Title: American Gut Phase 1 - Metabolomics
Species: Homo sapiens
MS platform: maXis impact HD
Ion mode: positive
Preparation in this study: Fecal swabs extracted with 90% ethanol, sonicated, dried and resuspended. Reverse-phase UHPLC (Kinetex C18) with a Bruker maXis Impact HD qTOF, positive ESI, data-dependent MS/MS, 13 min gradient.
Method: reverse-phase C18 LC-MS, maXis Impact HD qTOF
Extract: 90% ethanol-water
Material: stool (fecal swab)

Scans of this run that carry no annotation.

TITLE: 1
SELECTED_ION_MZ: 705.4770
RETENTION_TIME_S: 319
peak_mz	height [%]
133.0651	6.7
175.1419	6.9
207.1387	8.8
227.1962	6.5
247.1741	5.6
251.1264	6.0
275.2016	8.0
339.2639	8.9
343.2325	6.5
355.2663	7.7
357.2787	100.0
358.2805	20.2
359.2899	14.8
364.0702	5.6
373.2686	5.6
375.2906	20.2
702.3833	5.4
703.4052	8.5

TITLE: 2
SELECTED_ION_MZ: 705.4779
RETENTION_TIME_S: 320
peak_mz	height [%]
135.1162	8.8
161.0946	6.2
163.1448	6.0
175.1489	6.8
187.1483	6.0
195.1369	7.0
207.1384	5.8
213.1630	5.8
215.1819	6.8
337.2504	12.6
339.2737	10.8
355.2617	18.4
356.2632	8.0
357.2783	100.0
358.2845	38.6
373.2737	18.0
374.2760	8.0
375.2865	12.8

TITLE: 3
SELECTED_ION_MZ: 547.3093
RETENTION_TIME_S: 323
peak_mz	height [%]
91.0560	3.6
133.0843	11.8
143.0833	5.9
147.0801	3.7
154.0941	3.9
173.1382	3.6
188.1463	3.8
201.1279	3.8
222.1525	3.9
244.1828	4.1
327.8648	4.9
351.2090	4.9
427.0812	3.6
459.2985	4.0
506.2850	5.3
545.3045	5.9
545.3328	6.4
547.3091	100.0

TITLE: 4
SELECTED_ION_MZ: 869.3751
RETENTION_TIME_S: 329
peak_mz	height [%]
160.0874	9.5
169.1090	14.6
174.1377	12.2
187.1453	9.2
223.1588	11.1
307.2081	16.8
387.2098	10.6
570.2919	14.1
593.8582	9.2
642.2355	10.8
700.0451	10.8
749.3375	17.6
750.3426	13.8
788.3410	9.2
809.3486	21.9
845.1063	9.2
867.4736	13.5
869.3848	100.0

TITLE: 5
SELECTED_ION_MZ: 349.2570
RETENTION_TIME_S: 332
peak_mz	height [%]
85.0992	2.3
95.0841	20.3
96.0868	3.0
109.1034	11.8
113.0916	2.6
151.0712	2.0
151.1488	30.6
152.1591	2.3
199.1689	100.0
200.1725	15.6
211.1670	11.3
213.1765	3.0
271.1538	2.1
271.1898	27.9
272.1909	3.7
273.1977	3.8
291.1907	3.0
347.1644	3.6

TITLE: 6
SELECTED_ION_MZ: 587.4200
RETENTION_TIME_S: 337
peak_mz	height [%]
89.0581	3.2
133.0858	4.6
177.1112	2.4
199.1692	100.0
200.1729	12.8
569.3931	7.9
570.3972	2.8
584.2701	3.6
587.4212	9.6

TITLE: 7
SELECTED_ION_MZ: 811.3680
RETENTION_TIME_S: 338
peak_mz	height [%]
121.0985	10.3
132.0866	9.0
136.1188	9.2
174.1373	8.8
177.1081	9.2
199.1705	12.9
200.1686	28.2
306.1937	9.5
451.2347	10.3
631.3107	17.2
691.3252	9.5
731.3741	11.4
748.3127	9.9
751.3492	31.0
752.3646	8.8
807.5505	16.6
808.5309	10.3
811.3732	100.0

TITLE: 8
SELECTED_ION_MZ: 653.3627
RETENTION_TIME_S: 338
peak_mz	height [%]
89.0584	14.6
105.0696	13.9
133.0990	9.9
171.1360	13.4
177.1113	26.4
192.9262	9.2
199.0462	10.9
199.1702	100.0
271.1625	13.7
287.1494	10.4
309.1886	30.0
327.1956	47.4
328.2032	13.2
333.2340	11.8
345.2095	75.2
649.3704	22.6
650.3783	61.6
651.3755	28.1

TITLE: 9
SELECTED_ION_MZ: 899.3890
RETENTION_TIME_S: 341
peak_mz	height [%]
89.0635	9.5
133.0886	8.3
159.1141	8.6
169.1010	9.7
187.0785	7.9
465.1371	10.2
539.2595	7.9
597.3110	11.1
689.8705	11.7
777.3917	14.4
778.3695	7.9
779.3485	14.4
820.6047	12.6
837.4066	7.9
838.3705	8.8
840.3318	7.7
897.4069	100.0
899.3939	90.3

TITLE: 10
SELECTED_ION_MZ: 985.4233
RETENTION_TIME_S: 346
peak_mz	height [%]
145.1025	13.1
197.1329	9.9
248.1544	9.3
265.1705	11.5
304.1722	11.7
419.7747	13.6
601.3417	9.3
743.3847	12.8
826.1100	9.3
843.5163	10.4
923.4387	17.6
925.4359	13.6
926.4064	12.5
981.4755	10.1
983.4316	46.1
983.5136	12.0
983.5677	9.3
985.4260	100.0

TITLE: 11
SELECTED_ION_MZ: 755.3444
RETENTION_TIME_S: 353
peak_mz	height [%]
171.1131	5.6
253.1937	28.9
254.1965	8.7
313.2173	7.2
453.2595	7.7
513.2781	7.0
515.2652	5.7
575.2884	11.5
633.3250	6.5
635.3052	25.2
636.3036	6.4
695.3267	32.7
696.3220	20.1
751.3994	6.7
752.3929	7.7
753.3655	47.1
753.4987	30.1
755.3458	100.0

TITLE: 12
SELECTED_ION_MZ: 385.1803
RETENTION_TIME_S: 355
peak_mz	height [%]
91.0538	8.1
107.0826	7.6
145.1046	7.6
158.9967	7.3
162.0066	5.9
172.0773	5.6
172.1222	4.6
225.1448	5.9
252.1022	5.9
279.2266	8.6
283.1818	4.6
294.0732	5.1
341.0239	7.3
359.2187	5.1
360.2086	5.6
371.2372	9.3
383.2203	4.9
385.1800	100.0

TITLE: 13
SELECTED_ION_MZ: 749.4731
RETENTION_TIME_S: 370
peak_mz	height [%]
87.0454	3.0
89.0596	15.5
133.0858	15.8
177.1113	9.0
221.1378	4.6
227.2004	100.0
228.2034	17.0
247.2068	5.5
265.1657	2.3
291.2320	6.5
551.3027	4.0
729.5014	4.3
730.5012	2.9
738.4637	2.3
746.5245	41.4
746.9727	26.4
747.4733	22.7
747.5283	17.1

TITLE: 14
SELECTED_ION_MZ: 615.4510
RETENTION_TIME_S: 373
peak_mz	height [%]
89.0596	3.9
133.0854	6.0
177.1116	3.9
227.2004	100.0
228.2037	14.7
597.4213	16.6
598.4231	5.2
615.4501	17.8

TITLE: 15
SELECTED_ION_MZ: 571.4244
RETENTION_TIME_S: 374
peak_mz	height [%]
89.0595	3.7
133.0857	4.6
177.1125	2.1
227.2006	100.0
228.2039	16.5
553.3955	13.3
554.3990	4.2
571.4250	7.9

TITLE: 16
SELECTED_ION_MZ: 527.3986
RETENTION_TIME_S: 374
peak_mz	height [%]
89.0595	3.0
133.0858	4.3
177.1121	2.3
227.2003	100.0
228.2034	14.9
509.3684	14.6
510.3714	4.1
527.3979	4.9

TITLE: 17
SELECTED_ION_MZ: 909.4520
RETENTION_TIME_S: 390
peak_mz	height [%]
133.0849	7.3
135.1158	9.8
227.1985	11.3
228.2068	8.7
489.2935	14.0
490.3094	7.3
549.3161	7.5
610.3427	8.9
729.3806	17.0
730.3855	6.1
789.3925	9.1
790.4107	7.4
809.5733	15.8
849.4247	26.9
906.5916	7.6
907.4346	8.0
907.5262	6.6
909.4468	100.0

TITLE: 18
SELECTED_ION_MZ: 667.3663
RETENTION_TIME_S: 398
peak_mz	height [%]
105.0714	5.3
133.0888	6.4
221.1384	4.3
227.2003	92.1
228.2048	8.4
325.2710	8.7
427.2781	7.8
487.3061	15.8
488.3040	5.3
547.3248	17.9
548.3273	6.2
605.3663	6.4
607.3461	23.7
608.3415	10.9
664.3845	5.3
664.4599	6.5
665.3949	20.2
667.3705	100.0

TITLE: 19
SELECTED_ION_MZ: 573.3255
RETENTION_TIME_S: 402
peak_mz	height [%]
89.0602	10.9
124.0818	5.3
144.0792	5.4
155.1039	3.6
177.1114	7.4
219.1344	4.9
227.1996	7.6
255.2324	8.1
319.1390	6.4
319.2671	4.4
347.1312	5.2
464.2658	3.6
499.3335	6.2
501.3073	9.8
553.4288	6.8
570.3217	6.8
570.4525	10.2
573.3260	100.0

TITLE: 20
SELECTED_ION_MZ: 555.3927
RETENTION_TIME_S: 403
peak_mz	height [%]
227.2002	100.0
228.2056	12.8
255.2288	4.1
493.3160	2.7
509.3720	3.4
553.2990	4.1
553.3336	5.1
555.3960	8.2

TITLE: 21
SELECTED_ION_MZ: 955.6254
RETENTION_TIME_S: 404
peak_mz	height [%]
87.0477	1.8
89.0581	4.2
90.0625	2.0
133.0832	3.5
133.1049	1.7
177.1111	2.6
255.2330	17.4
256.2358	6.6
775.4285	1.5
835.4587	1.7
893.4554	1.9
897.4670	1.9
934.6318	1.8
951.6705	6.6
952.6599	2.7
953.4869	3.4
953.6837	1.9
955.6177	100.0

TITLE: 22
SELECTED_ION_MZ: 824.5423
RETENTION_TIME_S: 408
peak_mz	height [%]
255.2320	4.3
256.2350	3.7
595.3319	1.9
820.5914	2.5
821.5864	1.6
824.5426	100.0

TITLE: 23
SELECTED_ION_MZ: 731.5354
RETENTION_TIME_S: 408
peak_mz	height [%]
89.0593	5.5
133.0855	6.5
177.1117	3.0
255.2318	100.0
256.2350	18.5
507.2781	2.3
713.5051	10.3
714.5102	3.7
731.5355	28.0

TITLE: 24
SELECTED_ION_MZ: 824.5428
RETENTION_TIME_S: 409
peak_mz	height [%]
255.2305	3.3
256.2341	2.4
595.3374	1.8
820.5905	2.5
824.5434	100.0

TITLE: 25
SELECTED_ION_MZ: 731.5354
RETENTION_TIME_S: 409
peak_mz	height [%]
89.0594	5.6
133.0853	6.1
177.1117	2.4
255.2322	100.0
256.2348	16.0
713.5052	9.5
714.5118	4.4
731.5351	30.8

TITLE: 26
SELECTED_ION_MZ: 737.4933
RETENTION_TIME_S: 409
peak_mz	height [%]
735.4871	100.0
737.4924	10.1

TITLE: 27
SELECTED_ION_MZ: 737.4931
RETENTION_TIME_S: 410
peak_mz	height [%]
735.4874	100.0
737.4944	10.4

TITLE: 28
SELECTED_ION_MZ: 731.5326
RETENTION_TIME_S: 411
peak_mz	height [%]
89.0590	5.8
133.0856	5.3
177.1115	2.4
255.2316	100.0
256.2350	16.9
257.2366	2.7
713.5078	5.5
714.5103	2.4
731.5372	16.9

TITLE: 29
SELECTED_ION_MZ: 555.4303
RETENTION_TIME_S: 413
peak_mz	height [%]
89.0597	2.7
133.0863	3.6
255.2319	100.0
256.2348	19.1
257.2378	2.4
537.3983	14.3
538.4008	4.8
555.4294	5.5

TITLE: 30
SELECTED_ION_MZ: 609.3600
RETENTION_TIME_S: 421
peak_mz	height [%]
89.0607	6.7
133.0863	8.2
199.1256	10.0
215.1278	16.4
221.1460	10.1
227.1998	19.3
391.2316	9.2
429.2907	11.3
430.3048	7.0
489.3195	32.1
490.3214	6.9
547.3303	6.3
549.3500	17.7
550.3395	9.7
606.4167	7.4
606.8513	6.2
607.3608	14.4
609.3632	100.0

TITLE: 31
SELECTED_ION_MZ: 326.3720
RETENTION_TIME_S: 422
peak_mz	height [%]
81.0684	6.5
87.0402	7.4
111.1121	5.8
123.1170	9.2
135.1158	4.4
176.1236	7.4
193.1575	7.4
207.2152	5.3
223.0580	8.3
247.2236	4.4
326.3733	100.0

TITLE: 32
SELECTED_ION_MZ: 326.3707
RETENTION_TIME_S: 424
peak_mz	height [%]
97.0997	44.1
129.0897	23.4
151.0347	23.4
186.2217	100.0
187.2223	25.2
207.1816	32.4
207.2116	17.1
247.2414	25.2
263.8634	23.4
324.2143	15.3

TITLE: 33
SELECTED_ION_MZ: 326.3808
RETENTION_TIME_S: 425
peak_mz	height [%]
83.0842	3.6
95.0822	5.4
96.0899	3.8
182.9249	5.2
186.2188	11.5
207.0423	3.8
207.2106	5.0
226.0936	4.1
255.1715	4.9
310.3269	7.9
321.9285	5.4
326.3777	100.0

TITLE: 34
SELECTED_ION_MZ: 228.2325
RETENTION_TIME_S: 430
peak_mz	height [%]
83.0834	4.4
84.0804	6.0
97.1011	15.7
101.0579	8.5
129.0824	7.4
184.9594	6.6
228.2346	100.0

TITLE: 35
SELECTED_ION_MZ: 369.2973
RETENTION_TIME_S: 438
peak_mz	height [%]
103.0893	7.7
104.0690	7.1
109.1000	8.3
113.0763	9.1
117.0913	6.8
119.0850	9.4
131.0545	6.5
131.0880	7.1
161.1326	10.6
347.8565	8.3
352.3257	10.0
369.2951	100.0

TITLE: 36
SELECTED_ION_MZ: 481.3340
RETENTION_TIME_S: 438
peak_mz	height [%]
85.1071	6.0
87.0384	4.8
89.0610	10.2
95.0847	3.6
110.1010	4.5
133.0851	28.2
175.1301	3.8
177.1133	9.8
199.1664	4.4
229.0236	4.4
239.2343	10.0
243.1478	4.8
281.2194	3.8
283.2630	100.0
284.2650	20.7
285.2592	4.6
291.2354	4.8
479.3368	14.9

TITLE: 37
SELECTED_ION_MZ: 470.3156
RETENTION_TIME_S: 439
peak_mz	height [%]
85.1059	7.1
89.0593	10.3
91.0509	6.0
133.0842	4.6
146.0933	5.5
166.0838	4.4
175.0973	5.1
177.1093	4.7
188.1013	7.0
216.1850	4.4
239.2345	9.3
283.2630	100.0
284.2641	7.8
307.2184	4.7
371.9593	5.2
397.8580	4.7
457.2332	5.1
470.3120	9.6

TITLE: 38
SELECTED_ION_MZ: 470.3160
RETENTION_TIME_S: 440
peak_mz	height [%]
113.1336	5.4
144.0539	5.5
177.1367	6.0
210.1167	9.8
219.2164	4.9
221.1360	5.1
229.1520	7.4
235.1649	5.1
239.2345	19.8
265.1608	5.5
283.2633	100.0
284.2656	19.9
329.0325	4.9
351.6948	4.9
357.2644	5.2
397.2578	6.8
437.2568	5.7
470.3095	13.6

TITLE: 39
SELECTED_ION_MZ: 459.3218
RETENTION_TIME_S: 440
peak_mz	height [%]
89.0595	20.8
90.0641	4.5
91.0508	5.4
104.9164	5.4
110.1038	5.5
133.0837	22.0
155.1002	4.1
177.1103	15.7
178.1094	4.8
221.1376	11.5
239.2245	6.2
247.1512	5.0
283.2639	100.0
284.2716	14.5
285.2674	5.2
307.2606	4.0
448.2911	7.2
457.3491	42.9

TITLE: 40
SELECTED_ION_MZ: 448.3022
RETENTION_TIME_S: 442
peak_mz	height [%]
85.1005	4.6
89.0609	10.1
97.1035	4.3
98.9840	9.0
144.0795	5.7
163.1545	4.4
171.1394	5.9
177.1111	4.3
183.1339	5.4
213.1639	5.4
239.2342	12.0
240.2372	4.6
255.2305	12.2
267.1793	5.5
281.2492	8.5
283.2625	100.0
284.2673	16.3
318.2032	5.1

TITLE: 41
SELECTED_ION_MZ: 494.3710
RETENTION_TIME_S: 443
peak_mz	height [%]
89.0612	22.5
102.0701	10.1
123.1191	9.6
125.0020	8.5
133.0906	7.2
139.0778	8.0
155.0887	9.0
208.1406	8.8
255.0287	9.3
255.2300	100.0
255.9085	8.5
256.2368	31.3
273.2705	9.6
283.2644	14.1
291.2607	9.0
333.1931	8.2
365.0870	7.4
465.1159	7.2

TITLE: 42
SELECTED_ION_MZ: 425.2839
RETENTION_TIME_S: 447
peak_mz	height [%]
95.0862	5.3
159.1247	6.5
165.0916	11.4
273.2573	5.7
310.2848	5.3
311.2821	4.7
363.3057	4.7
425.2872	100.0

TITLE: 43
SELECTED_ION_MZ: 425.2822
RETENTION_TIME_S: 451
peak_mz	height [%]
87.0451	6.3
101.0975	5.8
126.0424	8.9
137.1337	7.4
146.0990	5.8
161.1279	8.9
219.2177	5.8
289.2526	5.3
320.2253	4.5
326.2849	4.5
367.2933	6.1
382.2916	8.9
399.7895	6.3
423.3322	4.2
425.2881	100.0

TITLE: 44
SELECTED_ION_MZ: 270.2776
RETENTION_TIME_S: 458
peak_mz	height [%]
252.1900	2.6
258.5988	3.5
270.2811	100.0

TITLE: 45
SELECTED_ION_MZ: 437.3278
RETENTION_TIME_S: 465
peak_mz	height [%]
76.0737	2.0
98.9832	37.5
111.0737	4.2
117.0026	5.7
118.9940	4.1
121.0978	3.9
133.0795	2.9
166.9825	3.3
219.1308	4.7
227.1818	2.2
267.1758	4.7
268.1731	3.7
315.1900	2.2
389.1722	2.3
421.3664	3.2
435.5153	2.0
437.3232	100.0

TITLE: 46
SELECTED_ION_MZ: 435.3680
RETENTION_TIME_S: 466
peak_mz	height [%]
95.0826	10.7
98.9834	100.0
109.0973	6.5
116.9917	13.0
145.0914	7.7
151.0790	7.7
194.9934	5.6
201.0074	7.2
255.2302	11.4
262.8313	6.8
284.2711	5.6
291.2199	7.9
311.2853	7.0
373.0960	6.8
375.2863	6.3
407.2058	7.0
419.3089	6.1
433.2885	6.8

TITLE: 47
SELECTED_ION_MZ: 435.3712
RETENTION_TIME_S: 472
peak_mz	height [%]
80.9762	7.7
81.0200	3.8
96.0900	6.6
98.9841	100.0
116.9960	5.5
213.0070	4.1
234.0790	6.0
253.1218	3.9
267.1747	16.9
305.0375	4.1
311.2955	3.6
321.1521	9.0
400.1247	5.5
419.3437	4.9
419.3694	7.1
433.2948	3.6

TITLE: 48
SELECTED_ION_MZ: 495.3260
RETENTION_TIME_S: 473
peak_mz	height [%]
86.0662	2.7
87.0423	5.6
89.0604	24.2
98.9842	2.7
133.0868	16.6
155.1009	6.2
164.1013	2.6
177.1120	13.9
227.1984	3.6
283.2889	6.4
309.2185	2.7
311.2947	91.3
312.3002	18.7
313.3021	6.1
327.1952	2.9
375.2794	3.2
492.3832	2.9
495.3256	100.0

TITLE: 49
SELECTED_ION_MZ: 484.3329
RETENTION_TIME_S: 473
peak_mz	height [%]
85.1015	4.9
89.0607	14.0
99.1191	6.9
133.0868	11.7
137.1304	3.7
175.1319	4.3
228.2010	4.9
232.1346	5.4
243.1576	3.8
268.2693	3.7
310.8544	3.9
311.2954	100.0
312.2952	16.8
319.7517	3.7
361.3103	3.8
464.3964	3.8
481.3471	4.0
482.3606	5.2

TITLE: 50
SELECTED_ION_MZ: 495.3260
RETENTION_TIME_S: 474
peak_mz	height [%]
85.1021	3.8
89.0595	17.4
98.9839	2.9
133.0854	14.1
177.1122	11.2
178.1123	2.1
219.1217	2.6
309.1861	3.7
311.2941	100.0
312.2932	13.9
327.1971	3.5
362.2253	3.8
495.3221	81.6

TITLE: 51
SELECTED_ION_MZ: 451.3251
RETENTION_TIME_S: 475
peak_mz	height [%]
87.0469	6.4
89.0595	39.9
107.0680	5.8
124.1230	8.3
125.0951	5.4
133.0851	41.1
162.9464	6.4
164.1057	5.6
177.1097	21.1
183.1679	7.4
200.1256	8.5
221.1362	8.3
227.1949	9.5
285.1997	6.0
309.1964	5.4
311.2939	100.0
312.2957	26.9
313.2832	5.2

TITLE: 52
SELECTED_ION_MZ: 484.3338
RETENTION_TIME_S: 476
peak_mz	height [%]
89.0615	12.8
95.0829	9.0
115.0914	6.1
133.0848	9.0
144.0792	7.6
171.1765	8.6
173.1519	10.9
175.0974	5.9
183.2173	6.5
188.1020	10.9
210.1132	5.9
267.2669	15.7
311.2930	100.0
312.2953	33.6
481.3627	19.5
482.3631	7.1
482.4316	7.1
484.3358	24.3

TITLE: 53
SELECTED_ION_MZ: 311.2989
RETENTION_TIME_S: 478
peak_mz	height [%]
88.0759	97.4
143.0893	100.0
270.2797	84.2
293.2594	79.0
309.3416	84.2

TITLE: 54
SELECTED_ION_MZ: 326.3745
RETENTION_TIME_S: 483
peak_mz	height [%]
180.1777	4.8
184.2012	3.4
185.0960	4.5
186.2243	10.6
224.1254	7.0
240.2647	4.7
261.0876	5.0
280.2394	5.9
286.3083	3.4
309.0414	4.8
324.2437	3.4
326.3782	100.0

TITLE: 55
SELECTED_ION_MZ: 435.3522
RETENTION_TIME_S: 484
peak_mz	height [%]
81.0637	6.6
98.9835	100.0
116.9937	15.0
119.0852	5.9
139.1510	8.1
147.1193	4.7
193.0051	4.7
200.9846	6.1
213.0001	5.2
230.0056	5.9
264.8909	7.9
267.1746	8.8
274.0591	8.1
283.2637	19.7
284.2716	8.1
409.7523	7.1
433.2856	4.4

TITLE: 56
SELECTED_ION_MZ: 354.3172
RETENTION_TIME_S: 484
peak_mz	height [%]
75.0266	12.4
77.0068	14.7
83.0848	9.5
85.0502	10.5
97.1030	25.8
113.0515	12.1
117.0749	8.5
131.0913	9.1
148.1056	15.0
153.9833	10.8
258.2321	9.8
291.8398	8.8
313.2918	27.4
314.2884	26.5
331.3001	100.0
332.3091	26.5
349.3113	10.1
354.3148	37.6

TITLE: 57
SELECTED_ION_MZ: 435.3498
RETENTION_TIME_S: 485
peak_mz	height [%]
87.0449	4.4
95.0839	4.6
98.9844	100.0
116.9953	12.5
122.1031	7.2
157.1247	4.6
164.9836	5.1
195.9982	4.7
197.0172	4.6
198.9945	6.1
232.9951	6.1
281.1008	4.4
283.2690	5.1
284.2780	4.4
419.3702	6.5
432.3556	4.6
433.2992	11.2
433.3583	5.7

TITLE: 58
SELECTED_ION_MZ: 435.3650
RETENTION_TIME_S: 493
peak_mz	height [%]
89.0588	3.2
98.9626	3.5
98.9837	100.0
116.9945	7.6
127.1454	2.8
165.1675	3.9
171.1257	3.6
194.0895	2.9
230.1176	2.9
267.0979	4.1
281.1017	2.7
285.0717	3.6
285.1754	3.7
311.2974	21.8
312.2990	4.6
417.3022	2.8
433.2422	3.6
433.3002	4.0

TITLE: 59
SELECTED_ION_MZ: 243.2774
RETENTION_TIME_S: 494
peak_mz	height [%]
85.1028	100.0
99.1159	23.9
232.1121	19.3

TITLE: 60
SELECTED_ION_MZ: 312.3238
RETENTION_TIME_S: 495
peak_mz	height [%]
109.0600	33.3
111.1161	62.7
139.0735	62.7
205.8917	51.0
241.2160	54.9
268.3102	33.3
293.2797	39.2
296.2952	47.1
309.9013	35.3
310.3105	100.0

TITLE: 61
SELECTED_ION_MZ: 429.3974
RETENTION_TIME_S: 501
peak_mz	height [%]
85.0995	5.0
109.1013	100.0
110.1042	15.6
127.1113	46.0
135.1115	5.3
196.9723	5.9
197.0082	12.6
210.9915	6.3
213.0070	5.9
218.0019	5.3
232.9922	6.3
267.2676	8.4
311.2954	10.3
393.3792	32.6
395.3860	6.7
411.3865	9.2
427.3039	25.6
427.3662	5.7

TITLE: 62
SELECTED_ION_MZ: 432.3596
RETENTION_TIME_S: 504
peak_mz	height [%]
98.9837	100.0
103.0770	9.6
109.1028	14.2
116.9945	9.6
151.0756	13.5
152.0850	6.4
189.0961	22.1
190.0989	8.3
191.1082	33.3
194.0873	6.4
203.1064	6.9
221.2260	10.0
232.9944	6.4
249.0734	6.6
282.1040	7.4
311.2966	7.8
312.3024	7.8
430.3815	10.0

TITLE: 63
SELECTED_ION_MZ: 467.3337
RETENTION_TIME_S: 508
peak_mz	height [%]
81.0691	2.8
84.0808	4.7
126.0239	3.3
135.1197	4.8
141.1664	3.3
145.0659	3.8
179.1083	3.0
195.1263	3.7
196.1879	5.9
227.1983	3.7
239.1477	3.0
287.0171	4.2
421.3741	5.8
447.4051	3.1
464.3933	4.6
465.1534	3.2
465.3579	7.5
467.3341	100.0

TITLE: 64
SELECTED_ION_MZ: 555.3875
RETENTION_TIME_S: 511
peak_mz	height [%]
86.0600	4.2
124.0886	1.8
127.1351	1.7
133.0855	2.5
177.1142	1.7
177.1648	1.6
228.2038	1.8
244.0347	1.6
265.2451	1.7
311.2921	2.7
362.7531	1.8
465.3695	2.5
535.4542	1.8
537.4269	1.6
537.4683	1.7
553.4062	3.2
553.8197	1.6
555.3858	100.0

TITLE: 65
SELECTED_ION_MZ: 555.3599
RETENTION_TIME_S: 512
peak_mz	height [%]
86.0614	100.0
117.0552	41.6
148.1238	26.3
175.1351	59.9
190.9101	30.7
217.1833	23.4
221.1560	32.9
246.1848	23.4
261.1725	35.8
312.2902	34.3
313.2324	24.1
319.1842	29.9
389.1488	24.8
444.3942	25.5
493.4095	25.5
515.3008	24.8
535.4627	24.1
538.4099	28.5

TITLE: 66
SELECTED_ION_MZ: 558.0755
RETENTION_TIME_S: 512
peak_mz	height [%]
86.0594	8.4
87.0409	3.2
115.1094	6.6
116.0391	2.8
116.1134	3.5
117.0906	17.3
146.1051	2.7
160.1165	5.2
171.1407	3.9
175.1337	12.1
190.9049	5.9
233.1746	6.5
367.2686	2.9
526.4007	2.9
555.3859	100.0
555.4606	3.3
556.3466	4.7
556.3891	44.7

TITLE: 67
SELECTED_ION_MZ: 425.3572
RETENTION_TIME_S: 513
peak_mz	height [%]
87.0439	4.2
167.0426	6.0
172.2095	5.8
175.1402	3.5
217.1250	8.5
219.2047	5.0
299.1638	3.7
354.3392	4.2
373.6541	5.0
380.2663	3.9
384.7359	3.5
417.8528	5.2
423.2162	3.1
423.3511	6.0
425.3610	100.0

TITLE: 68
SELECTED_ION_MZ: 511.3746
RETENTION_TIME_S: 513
peak_mz	height [%]
89.0552	56.9
99.0772	54.9
107.0860	60.8
108.0847	100.0
118.0916	53.0
133.0842	49.0
157.1216	49.0
175.1407	54.9
191.1306	51.0
204.1555	70.6
240.2636	86.3
259.1913	70.6
311.1468	70.6
331.1761	51.0
385.3698	90.2
415.1608	58.8
492.4083	74.5
509.2586	62.7

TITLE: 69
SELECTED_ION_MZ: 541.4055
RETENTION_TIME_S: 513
peak_mz	height [%]
87.0418	7.7
108.0870	9.7
109.0862	8.2
133.0932	8.4
145.0830	12.5
167.1301	8.2
205.1947	7.9
282.2804	13.8
283.2815	20.2
284.2651	13.8
309.3498	7.7
328.2485	7.7
344.9953	10.2
375.1091	8.2
393.2626	8.2
538.5261	11.0
539.3889	19.4
541.4075	100.0

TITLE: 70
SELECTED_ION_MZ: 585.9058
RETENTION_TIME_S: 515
peak_mz	height [%]
103.0371	8.1
109.0956	10.2
111.1180	7.4
117.0907	15.4
226.9153	8.3
227.1997	100.0
255.2292	9.7
256.1923	8.1
283.2673	10.4
346.3458	17.1
402.2566	9.0
403.3907	10.0
525.4208	16.6
558.0062	31.6
582.9266	8.6
583.3943	10.9
583.8999	13.1
585.9061	7.6

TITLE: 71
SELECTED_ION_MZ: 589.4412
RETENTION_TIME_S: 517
peak_mz	height [%]
87.0456	28.9
115.1114	37.4
117.0911	67.4
161.0854	19.8
173.1568	34.7
175.1325	33.7
227.2028	100.0
244.1477	21.4
251.1849	28.9
309.2748	26.2
310.3087	54.0
325.2863	19.8
558.0177	46.5
576.6006	21.9
585.9067	28.3
586.0471	47.6
586.4421	20.3
587.3390	24.1

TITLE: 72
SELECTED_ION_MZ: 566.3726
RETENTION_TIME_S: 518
peak_mz	height [%]
115.0723	10.3
117.0704	9.6
227.1982	91.7
228.2129	11.9
233.1382	11.3
261.1255	12.2
282.2766	54.6
283.2711	29.5
309.3362	16.9
310.3105	23.5
327.3388	14.2
377.2071	9.9
387.3525	9.9
408.2204	12.2
502.5431	11.6
563.3313	15.9
563.3590	13.2
566.3727	100.0

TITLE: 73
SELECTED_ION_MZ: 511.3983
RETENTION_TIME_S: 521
peak_mz	height [%]
98.9853	5.6
107.0834	7.2
108.9133	5.8
115.0790	9.7
177.1129	12.0
219.2128	6.0
240.2050	7.4
245.0944	8.3
253.2593	8.6
259.2378	6.9
283.1813	8.8
283.2580	8.3
453.3640	6.2
494.8391	7.4
508.2440	6.0
508.5894	6.5
509.3774	10.4
511.4000	100.0

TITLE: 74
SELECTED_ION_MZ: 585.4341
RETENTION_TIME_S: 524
peak_mz	height [%]
86.0580	22.5
99.0840	8.9
115.1137	14.3
117.0934	16.7
131.1009	13.8
146.0900	8.0
173.1522	14.7
214.1560	7.4
233.1769	19.0
354.7503	7.6
465.3962	8.3
468.7884	8.3
488.8275	11.8
558.0052	15.0
583.4177	14.5
583.4662	9.4
583.8877	8.0
585.4358	100.0
